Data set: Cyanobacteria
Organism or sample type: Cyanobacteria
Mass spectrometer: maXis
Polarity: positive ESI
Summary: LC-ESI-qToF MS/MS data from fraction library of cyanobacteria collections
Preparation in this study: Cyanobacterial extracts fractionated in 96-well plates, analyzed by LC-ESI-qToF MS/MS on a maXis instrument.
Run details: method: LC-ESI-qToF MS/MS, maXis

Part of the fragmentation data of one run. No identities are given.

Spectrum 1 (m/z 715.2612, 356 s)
```
150.949 33
206.160 33
227.083 37
229.145 39
231.121 100
257.151 35
263.121 33
307.251 36
313.276 58
405.401 38
434.202 34
453.306 34
535.231 60
535.378 37
536.235 52
569.187 100
570.193 44
596.798 41
597.221 36
614.225 43
616.223 42
638.866 34
641.189 39
651.417 33
676.214 33
713.314 82
713.362 47
713.435 55
```

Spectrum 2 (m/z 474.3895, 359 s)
```
119.085 12
131.073 13
137.054 13
144.096 18
162.103 11
220.172 11
231.138 12
236.149 100
237.149 72
263.144 11
336.177 11
336.655 12
387.225 12
398.117 12
413.710 13
423.315 13
427.148 12
437.233 13
438.247 13
441.503 12
450.210 13
456.188 12
456.373 52
457.372 17
466.228 12
466.739 13
471.135 12
471.338 18
```

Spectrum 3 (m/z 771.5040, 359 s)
```
56.971 61
142.938 53
163.149 75
189.061 87
224.159 63
249.133 54
261.181 53
295.128 56
333.246 58
335.178 54
349.237 68
414.143 69
465.210 71
474.710 74
477.224 53
508.287 64
543.322 60
557.803 100
583.304 64
584.239 67
663.195 58
680.382 57
693.317 60
697.353 53
724.661 63
730.280 71
730.346 71
733.291 61
```

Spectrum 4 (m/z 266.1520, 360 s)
```
95.084 43
109.106 41
127.041 39
131.000 41
140.989 43
147.033 100
153.025 57
153.962 38
156.035 47
169.019 47
183.952 38
194.130 42
195.942 42
197.014 39
204.048 37
207.179 47
214.117 51
216.183 43
217.946 51
220.010 44
222.016 43
223.946 43
229.028 40
233.139 45
233.187 38
257.135 38
259.140 46
263.157 42
```

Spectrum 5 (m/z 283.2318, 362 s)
```
91.898 20
98.975 17
125.128 13
127.881 17
130.999 12
133.085 11
140.987 14
147.034 15
149.031 13
149.135 12
151.140 13
153.057 14
185.130 15
193.158 14
195.912 14
201.192 15
219.199 12
221.160 12
237.149 12
239.224 16
244.266 13
258.189 12
263.237 17
266.145 100
266.294 22
268.162 13
275.149 14
281.177 17
```

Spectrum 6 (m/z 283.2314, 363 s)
```
98.973 80
131.001 80
147.031 61
149.136 73
156.036 88
165.173 81
180.994 78
183.992 68
205.158 83
227.113 69
229.817 92
245.219 68
266.150 100
275.156 95
```

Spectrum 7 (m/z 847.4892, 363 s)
```
103.131 18
129.059 19
142.935 18
209.096 17
215.184 18
247.014 18
273.185 18
282.159 18
294.879 21
356.862 17
383.069 18
463.346 26
468.379 19
482.360 27
535.446 21
583.298 20
592.202 19
637.418 20
659.361 100
660.365 38
666.777 18
685.484 26
686.414 35
742.985 18
804.269 22
809.419 19
843.495 17
845.456 35
```

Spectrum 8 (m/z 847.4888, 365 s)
```
167.865 39
245.138 61
313.273 88
314.283 48
323.270 54
347.098 50
347.172 37
372.743 37
423.359 97
424.371 41
429.168 42
463.356 68
464.361 69
502.374 47
583.306 100
591.143 41
591.234 81
592.218 49
659.364 64
660.357 82
661.365 69
800.476 56
800.988 58
803.488 48
808.004 42
808.717 41
844.568 41
845.453 40
```

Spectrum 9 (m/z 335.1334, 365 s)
```
101.950 53
142.931 33
145.107 39
187.145 49
252.108 43
255.125 38
258.276 100
259.127 48
259.274 42
289.070 39
292.148 82
311.252 33
316.141 49
333.207 45
```

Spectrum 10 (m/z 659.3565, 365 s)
```
136.916 13
142.937 14
263.025 15
424.353 9
479.322 25
480.310 10
483.366 14
485.323 8
511.309 10
512.324 9
519.245 9
547.273 11
548.277 11
559.274 37
560.273 17
577.286 59
578.291 29
583.301 15
595.296 19
613.310 16
618.316 39
619.308 14
631.313 9
636.325 100
637.327 42
638.329 13
654.330 20
659.349 11
```

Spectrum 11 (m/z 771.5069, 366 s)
```
137.093 59
170.090 58
186.088 72
195.149 87
232.945 65
245.144 61
263.102 61
271.146 61
287.148 81
313.275 65
324.260 67
383.334 70
405.357 72
419.218 67
424.373 65
445.346 64
481.429 62
510.852 71
527.307 59
551.331 62
601.314 61
685.385 91
704.493 59
728.314 64
730.259 61
751.530 68
767.533 91
768.321 100
```

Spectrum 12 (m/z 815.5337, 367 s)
```
105.072 23
125.021 18
135.115 19
147.118 18
161.126 18
171.114 17
188.148 18
201.161 17
214.938 18
215.119 17
313.271 19
323.283 34
411.353 19
423.362 56
441.369 30
458.397 25
459.380 19
463.355 100
464.353 25
465.360 18
481.416 20
505.688 19
510.844 22
540.246 18
561.343 23
612.247 19
620.042 19
700.557 20
```
